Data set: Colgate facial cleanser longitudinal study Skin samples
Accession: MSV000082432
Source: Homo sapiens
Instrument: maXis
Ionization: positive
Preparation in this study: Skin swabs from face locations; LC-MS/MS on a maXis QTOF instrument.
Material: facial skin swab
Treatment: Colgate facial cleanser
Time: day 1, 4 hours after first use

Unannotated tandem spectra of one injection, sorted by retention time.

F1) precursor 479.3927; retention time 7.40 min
<mz>89.058 133.086 177.112 283.180 283.265 284.180 285.285 459.367 477.337 479.399</mz>
<RelativeIntensity>29 41 15 56 33 20 14 16 18 100</RelativeIntensity>

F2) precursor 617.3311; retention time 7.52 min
<mz>317.172 319.188 348.258 361.164 497.373 498.377 615.383 615.436 615.488 617.330</mz>
<RelativeIntensity>7 3 3 3 6 3 5 4 3 100</RelativeIntensity>

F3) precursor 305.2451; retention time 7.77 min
<mz>95.081 99.045 149.100 165.103 187.156 205.130 219.221 303.239 303.268 305.243</mz>
<RelativeIntensity>16 13 17 16 14 12 26 19 13 100</RelativeIntensity>

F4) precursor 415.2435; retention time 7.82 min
<mz>122.105 131.081 197.138 219.219 238.224 249.221 309.281 399.331 413.298 415.247</mz>
<RelativeIntensity>23 14 17 18 12 13 21 16 19 100</RelativeIntensity>

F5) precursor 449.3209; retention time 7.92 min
<mz>142.130 176.159 270.224 279.117 305.207 403.329 447.298 447.335 447.374 449.325</mz>
<RelativeIntensity>13 14 14 16 13 20 24 15 18 100</RelativeIntensity>

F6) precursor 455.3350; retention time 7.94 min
<mz>109.102 133.081 141.091 157.087 213.170 223.097 327.211 353.260 453.382 455.334</mz>
<RelativeIntensity>21 12 23 15 12 11 14 12 13 100</RelativeIntensity>

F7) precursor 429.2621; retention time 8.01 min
<mz>97.064 110.100 129.093 145.087 245.188 395.338 413.344 427.303 427.350 429.263</mz>
<RelativeIntensity>18 18 24 25 16 16 45 26 31 100</RelativeIntensity>

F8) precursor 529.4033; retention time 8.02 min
<mz>95.084 105.066 189.113 190.164 197.118 203.178 204.145 217.145 526.378 527.349</mz>
<RelativeIntensity>100 52 71 46 41 46 45 41 43 43</RelativeIntensity>

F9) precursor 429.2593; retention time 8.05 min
<mz>111.111 115.070 127.075 172.120 208.958 308.295 395.321 427.296 427.359 429.264</mz>
<RelativeIntensity>13 15 16 18 18 24 24 25 23 100</RelativeIntensity>

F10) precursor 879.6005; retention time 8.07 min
<mz>262.253 303.217 312.297 333.161 344.242 465.353 494.330 876.548 877.561 879.600</mz>
<RelativeIntensity>9 3 5 3 3 3 3 3 7 100</RelativeIntensity>

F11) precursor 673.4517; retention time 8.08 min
<mz>155.115 234.111 239.087 261.115 265.179 277.119 311.186 615.443 671.467 673.451</mz>
<RelativeIntensity>7 6 6 5 7 7 5 13 12 100</RelativeIntensity>

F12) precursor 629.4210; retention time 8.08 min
<mz>185.113 317.185 363.171 411.378 419.326 567.394 571.426 594.417 627.438 629.424</mz>
<RelativeIntensity>5 5 10 6 5 5 16 5 9 100</RelativeIntensity>

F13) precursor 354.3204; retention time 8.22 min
<mz>181.133 295.160 309.290 310.307 314.295 327.283 331.306 332.319 333.304 354.319</mz>
<RelativeIntensity>17 18 15 16 22 16 77 19 17 100</RelativeIntensity>

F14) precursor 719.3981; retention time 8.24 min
<mz>153.056 163.111 209.125 240.245 293.139 337.104 363.169 599.450 717.488 719.398</mz>
<RelativeIntensity>4 4 5 4 4 6 5 17 9 100</RelativeIntensity>

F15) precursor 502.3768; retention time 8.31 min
<mz>99.078 101.095 115.110 117.091 118.094 175.131 176.135 231.200 233.174 234.179</mz>
<RelativeIntensity>15 17 42 100 19 69 12 13 41 14</RelativeIntensity>

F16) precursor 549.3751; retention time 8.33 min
<mz>132.109 135.115 161.092 183.138 280.188 294.207 295.231 298.348 547.384 549.372</mz>
<RelativeIntensity>8 9 8 12 10 8 14 8 20 100</RelativeIntensity>

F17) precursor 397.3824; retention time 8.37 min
<mz>109.101 123.082 147.116 161.135 175.159 199.170 201.166 338.344 395.364 397.387</mz>
<RelativeIntensity>32 33 42 20 23 20 19 24 34 100</RelativeIntensity>

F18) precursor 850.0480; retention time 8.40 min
<mz>319.935 469.300 543.963 655.993 675.995 808.002 809.007 810.008 847.603 850.048</mz>
<RelativeIntensity>11 16 9 8 14 100 34 9 9 38</RelativeIntensity>

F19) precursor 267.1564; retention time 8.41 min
<mz>111.121 119.085 139.116 222.054 249.141 249.180 267.154</mz>
<RelativeIntensity>12 12 15 8 10 6 100</RelativeIntensity>

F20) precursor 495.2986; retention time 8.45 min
<mz>105.033 149.057 177.085 229.137 261.117 439.265 476.343 492.369 493.375 495.300</mz>
<RelativeIntensity>3 3 2 3 3 3 3 4 4 100</RelativeIntensity>

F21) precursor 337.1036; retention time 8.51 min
<mz>95.090 97.100 142.124 236.120 238.204 251.123 319.233 321.315 335.177 335.218</mz>
<RelativeIntensity>47 37 55 45 38 45 62 64 100 81</RelativeIntensity>

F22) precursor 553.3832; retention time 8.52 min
<mz>143.111 173.152 175.135 283.230 337.101 550.401 550.626 551.267 551.640 553.383</mz>
<RelativeIntensity>19 41 19 16 14 15 62 16 44 100</RelativeIntensity>

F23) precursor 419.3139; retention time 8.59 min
<mz>95.048 173.125 203.128 233.186 251.045 310.273 405.349 417.248 417.333 419.310</mz>
<RelativeIntensity>16 13 16 19 17 16 17 16 18 100</RelativeIntensity>

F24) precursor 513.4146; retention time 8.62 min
<mz>87.045 167.108 173.118 199.127 209.124 235.125 310.315 431.305 511.332 513.417</mz>
<RelativeIntensity>22 35 17 15 15 18 15 15 20 100</RelativeIntensity>

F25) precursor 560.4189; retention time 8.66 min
<mz>115.111 117.091 118.095 173.153 174.157 175.132 176.139 233.176 291.218 349.255</mz>
<RelativeIntensity>57 100 13 53 13 60 13 36 16 12</RelativeIntensity>

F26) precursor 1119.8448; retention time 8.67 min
<mz>115.113 117.090 173.153 174.155 231.195 233.179 289.240 307.244 347.279 1119.829</mz>
<RelativeIntensity>13 12 100 10 60 8 31 12 14 26</RelativeIntensity>

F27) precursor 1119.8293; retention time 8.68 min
<mz>115.111 173.153 174.155 175.132 231.194 232.200 249.203 289.240 347.281 1119.828</mz>
<RelativeIntensity>20 100 12 14 49 13 24 25 19 19</RelativeIntensity>

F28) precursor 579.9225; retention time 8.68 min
<mz>99.043 115.110 117.089 173.153 260.237 272.192 281.249 577.410 578.407 579.922</mz>
<RelativeIntensity>25 52 26 100 25 27 26 63 60 59</RelativeIntensity>

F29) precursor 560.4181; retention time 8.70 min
<mz>115.079 115.111 116.112 117.091 173.153 175.132 176.138 231.197 233.175 291.216</mz>
<RelativeIntensity>13 59 10 100 58 68 8 8 56 17</RelativeIntensity>

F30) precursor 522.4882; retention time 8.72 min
<mz>87.045 159.118 253.267 280.259 282.265 284.258 298.274 519.363 520.395 522.492</mz>
<RelativeIntensity>22 29 20 41 32 38 55 21 31 100</RelativeIntensity>

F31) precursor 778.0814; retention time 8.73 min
<mz>117.088 171.137 175.134 233.180 487.319 561.979 693.989 736.037 775.561 778.093</mz>
<RelativeIntensity>37 23 33 19 13 12 100 38 16 30</RelativeIntensity>

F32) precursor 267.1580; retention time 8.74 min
<mz>111.081 169.046 185.122 186.089 203.110 222.118 233.197 233.226 249.148 267.155</mz>
<RelativeIntensity>21 14 13 13 16 16 29 13 18 100</RelativeIntensity>

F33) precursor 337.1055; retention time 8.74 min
<mz>125.051 135.117 181.162 184.165 203.172 212.211 303.293 307.265 320.351 337.104</mz>
<RelativeIntensity>7 13 7 7 7 11 8 9 7 100</RelativeIntensity>

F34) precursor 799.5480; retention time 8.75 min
<mz>113.055 117.089 175.146 181.117 283.259 417.227 501.295 546.347 743.502 799.557</mz>
<RelativeIntensity>7 6 6 7 6 6 7 6 6 100</RelativeIntensity>

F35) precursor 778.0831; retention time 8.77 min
<mz>117.091 175.134 281.245 291.218 447.286 561.981 693.993 694.994 736.041 778.089</mz>
<RelativeIntensity>15 19 9 9 8 16 100 24 31 40</RelativeIntensity>

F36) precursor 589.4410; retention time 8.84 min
<mz>115.074 115.112 117.091 173.153 174.155 175.133 231.196 233.175 291.216 349.262</mz>
<RelativeIntensity>12 67 100 71 18 75 9 47 18 11</RelativeIntensity>

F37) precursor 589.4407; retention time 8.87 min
<mz>115.075 115.112 117.091 173.154 174.156 175.133 231.193 233.175 291.216 349.259</mz>
<RelativeIntensity>11 64 100 74 8 77 13 46 22 11</RelativeIntensity>

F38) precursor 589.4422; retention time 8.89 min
<mz>115.111 117.091 118.094 173.152 174.158 175.133 231.196 233.173 291.217 349.255</mz>
<RelativeIntensity>64 100 10 92 10 75 9 54 30 16</RelativeIntensity>

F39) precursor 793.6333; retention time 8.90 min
<mz>117.090 118.096 145.123 175.132 176.132 233.176 267.229 283.262 291.212 407.296</mz>
<RelativeIntensity>100 18 28 42 18 50 9 11 19 14</RelativeIntensity>

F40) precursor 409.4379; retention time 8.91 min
<mz>97.099 111.115 124.087 125.132 139.150 141.159 181.198 265.293 407.191 409.438</mz>
<RelativeIntensity>41 100 28 29 37 29 32 25 23 38</RelativeIntensity>

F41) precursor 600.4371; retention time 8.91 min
<mz>101.094 115.110 117.090 173.154 175.132 233.174 243.176 291.219 307.246 369.266</mz>
<RelativeIntensity>19 100 81 91 55 38 18 18 18 16</RelativeIntensity>

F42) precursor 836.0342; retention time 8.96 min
<mz>100.077 158.104 167.106 233.192 251.925 283.268 284.270 311.286 808.015 836.027</mz>
<RelativeIntensity>14 19 18 17 16 28 15 19 23 100</RelativeIntensity>

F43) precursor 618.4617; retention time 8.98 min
<mz>115.112 116.115 117.091 173.154 174.156 175.133 231.196 233.174 291.216 349.259</mz>
<RelativeIntensity>64 11 100 94 11 89 17 54 27 19</RelativeIntensity>

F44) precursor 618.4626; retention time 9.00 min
<mz>115.112 117.091 173.153 174.157 175.132 176.135 231.195 233.174 291.216 349.254</mz>
<RelativeIntensity>72 100 77 11 91 12 13 54 31 13</RelativeIntensity>

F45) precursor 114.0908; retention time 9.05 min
<mz>97.070 114.090</mz>
<RelativeIntensity>16 100</RelativeIntensity>

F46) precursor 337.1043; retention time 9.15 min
<mz>99.078 113.052 165.130 181.122 195.118 199.156 319.270 319.302 335.267 337.101</mz>
<RelativeIntensity>76 39 92 42 46 49 43 35 31 100</RelativeIntensity>

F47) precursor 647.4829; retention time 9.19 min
<mz>115.076 115.111 117.090 173.153 174.158 175.133 231.195 233.174 291.216 349.258</mz>
<RelativeIntensity>17 77 99 100 16 90 19 61 35 15</RelativeIntensity>

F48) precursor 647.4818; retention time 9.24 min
<mz>115.075 115.111 117.091 173.152 174.157 175.133 231.193 233.174 291.215 349.258</mz>
<RelativeIntensity>18 90 97 100 13 85 19 62 27 16</RelativeIntensity>

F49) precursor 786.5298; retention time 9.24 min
<mz>123.088 124.086 439.200 495.259 496.273 551.327 607.381 663.451 664.450 786.531</mz>
<RelativeIntensity>14 100 14 27 15 17 24 52 34 20</RelativeIntensity>

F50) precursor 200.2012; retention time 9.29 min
<mz>101.118 200.201</mz>
<RelativeIntensity>19 100</RelativeIntensity>

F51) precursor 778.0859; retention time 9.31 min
<mz>159.143 317.934 521.954 551.327 561.969 663.470 693.991 694.988 736.039 778.090</mz>
<RelativeIntensity>9 16 8 7 11 9 100 10 28 43</RelativeIntensity>

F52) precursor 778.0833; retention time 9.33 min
<mz>117.091 225.934 317.936 469.979 561.970 693.993 694.995 736.037 737.050 778.083</mz>
<RelativeIntensity>8 5 7 7 12 100 17 40 7 37</RelativeIntensity>

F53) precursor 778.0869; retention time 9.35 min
<mz>175.129 227.200 267.233 541.965 561.974 663.457 693.993 694.996 736.041 778.087</mz>
<RelativeIntensity>9 15 7 7 9 6 100 20 28 59</RelativeIntensity>

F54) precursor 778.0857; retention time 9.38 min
<mz>227.201 297.939 429.942 449.962 521.958 561.972 579.975 693.993 736.044 778.086</mz>
<RelativeIntensity>10 11 11 12 10 19 9 100 33 46</RelativeIntensity>

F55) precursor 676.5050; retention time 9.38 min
<mz>115.074 115.111 117.090 173.153 174.159 175.133 231.199 233.175 291.219 349.254</mz>
<RelativeIntensity>16 66 94 100 21 94 14 69 20 14</RelativeIntensity>

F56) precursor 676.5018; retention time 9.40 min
<mz>115.077 115.112 116.114 117.091 173.153 175.133 231.194 233.174 291.217 349.260</mz>
<RelativeIntensity>9 65 9 100 97 72 31 60 21 19</RelativeIntensity>

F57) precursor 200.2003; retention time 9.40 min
<mz>182.077 200.201</mz>
<RelativeIntensity>15 100</RelativeIntensity>

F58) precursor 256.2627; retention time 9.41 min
<mz>115.081 185.141 195.141 197.114 216.085 220.170 227.117 237.185 238.153 256.259</mz>
<RelativeIntensity>23 17 30 36 32 15 25 22 21 100</RelativeIntensity>

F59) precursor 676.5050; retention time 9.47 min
<mz>101.095 115.076 115.111 117.091 173.153 175.134 231.195 233.174 291.215 349.259</mz>
<RelativeIntensity>25 14 48 63 100 89 19 50 30 17</RelativeIntensity>

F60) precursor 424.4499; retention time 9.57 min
<mz>87.042 169.085 246.233 255.210 265.193 289.176 289.267 348.237 405.362 424.451</mz>
<RelativeIntensity>13 14 10 9 7 12 11 8 7 100</RelativeIntensity>

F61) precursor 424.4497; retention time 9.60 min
<mz>81.071 91.056 92.055 99.047 101.095 121.105 145.099 173.138 195.122 424.448</mz>
<RelativeIntensity>7 7 8 9 8 9 9 7 7 100</RelativeIntensity>

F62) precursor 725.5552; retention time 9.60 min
<mz>115.109 173.152 175.134 231.196 255.163 283.260 316.214 664.473 685.470 725.554</mz>
<RelativeIntensity>9 8 3 5 3 6 3 3 3 100</RelativeIntensity>

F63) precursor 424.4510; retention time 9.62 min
<mz>97.103 99.042 180.989 191.175 229.188 261.258 313.303 387.352 389.281 424.448</mz>
<RelativeIntensity>15 18 13 21 17 12 19 15 15 100</RelativeIntensity>

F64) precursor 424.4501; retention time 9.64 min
<mz>109.106 125.061 180.986 195.124 203.128 213.171 367.177 367.309 395.955 424.446</mz>
<RelativeIntensity>13 12 11 11 19 16 12 11 10 100</RelativeIntensity>

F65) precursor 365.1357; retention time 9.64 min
<mz>85.102 87.046 109.103 135.111 159.120 173.092 183.200 241.186 272.236 347.241</mz>
<RelativeIntensity>81 95 77 62 100 88 58 73 66 89</RelativeIntensity>

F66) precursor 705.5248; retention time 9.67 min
<mz>115.076 115.111 117.090 173.153 175.133 231.195 233.175 291.216 349.259 407.301</mz>
<RelativeIntensity>9 51 55 100 69 19 56 25 15 11</RelativeIntensity>

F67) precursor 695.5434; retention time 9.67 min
<mz>87.039 150.131 175.136 266.287 279.235 635.572 678.570 693.426 693.616 695.547</mz>
<RelativeIntensity>7 6 9 6 9 7 6 8 9 100</RelativeIntensity>

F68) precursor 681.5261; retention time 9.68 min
<mz>281.247 282.249 283.260 569.317 597.957 625.378 640.002 661.669 678.504 681.527</mz>
<RelativeIntensity>2 2 3 2 5 3 2 2 2 100</RelativeIntensity>

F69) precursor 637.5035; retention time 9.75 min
<mz>117.088 129.090 139.113 163.075 297.281 311.291 371.250 380.390 471.285 637.504</mz>
<RelativeIntensity>4 3 3 3 2 4 3 4 3 100</RelativeIntensity>

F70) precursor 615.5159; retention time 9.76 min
<mz>137.136 165.165 181.082 221.215 233.174 253.216 266.256 281.243 444.393 486.934</mz>
<RelativeIntensity>21 20 17 17 22 60 22 100 22 25</RelativeIntensity>

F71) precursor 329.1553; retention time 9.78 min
<mz>101.054 123.081 135.114 175.108 217.010 253.173 293.168 311.201 327.177 329.157</mz>
<RelativeIntensity>17 20 14 12 14 20 12 15 14 100</RelativeIntensity>

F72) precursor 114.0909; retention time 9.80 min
<mz>113.096 114.091 114.147</mz>
<RelativeIntensity>26 100 3</RelativeIntensity>

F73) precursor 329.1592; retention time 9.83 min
<mz>149.057 163.104 189.163 205.128 223.128 246.165 247.133 269.228 312.284 329.156</mz>
<RelativeIntensity>16 10 16 14 11 10 13 21 11 100</RelativeIntensity>

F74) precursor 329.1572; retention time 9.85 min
<mz>176.990 197.081 207.135 211.088 270.169 270.278 273.184 284.188 327.220 329.154</mz>
<RelativeIntensity>17 14 14 16 12 15 14 13 19 100</RelativeIntensity>

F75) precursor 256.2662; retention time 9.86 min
<mz>127.071 177.170 185.144 189.085 193.113 199.129 219.210 239.127 256.267</mz>
<RelativeIntensity>13 21 13 16 7 18 25 13 100</RelativeIntensity>

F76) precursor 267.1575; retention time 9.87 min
<mz>189.127 209.151 223.130 226.836 232.215 265.140 267.156</mz>
<RelativeIntensity>12 22 6 3 7 13 100</RelativeIntensity>

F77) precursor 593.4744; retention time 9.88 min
<mz>116.108 233.157 281.131 295.117 311.145 353.255 355.072 511.109 578.454 593.469</mz>
<RelativeIntensity>5 3 4 6 4 4 5 3 4 100</RelativeIntensity>

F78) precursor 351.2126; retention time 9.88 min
<mz>95.084 157.130 181.085 225.109 264.130 291.156 294.140 349.194 349.240 349.276</mz>
<RelativeIntensity>23 26 21 18 19 20 23 100 23 18</RelativeIntensity>

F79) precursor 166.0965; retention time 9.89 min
<mz>124.086 166.096</mz>
<RelativeIntensity>26 100</RelativeIntensity>

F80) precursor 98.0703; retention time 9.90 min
<mz>98.071</mz>
<RelativeIntensity>100</RelativeIntensity>

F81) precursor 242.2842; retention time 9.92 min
<mz>107.967 153.931 163.018 192.999 242.287</mz>
<RelativeIntensity>12 11 2 12 100</RelativeIntensity>

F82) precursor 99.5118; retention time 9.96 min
<mz>87.005 88.003 97.007</mz>
<RelativeIntensity>16 100 92</RelativeIntensity>

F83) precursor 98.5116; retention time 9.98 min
<mz>78.056 87.004 88.005 89.964 90.947 96.011 97.011</mz>
<RelativeIntensity>8 100 10 4 7 10 20</RelativeIntensity>
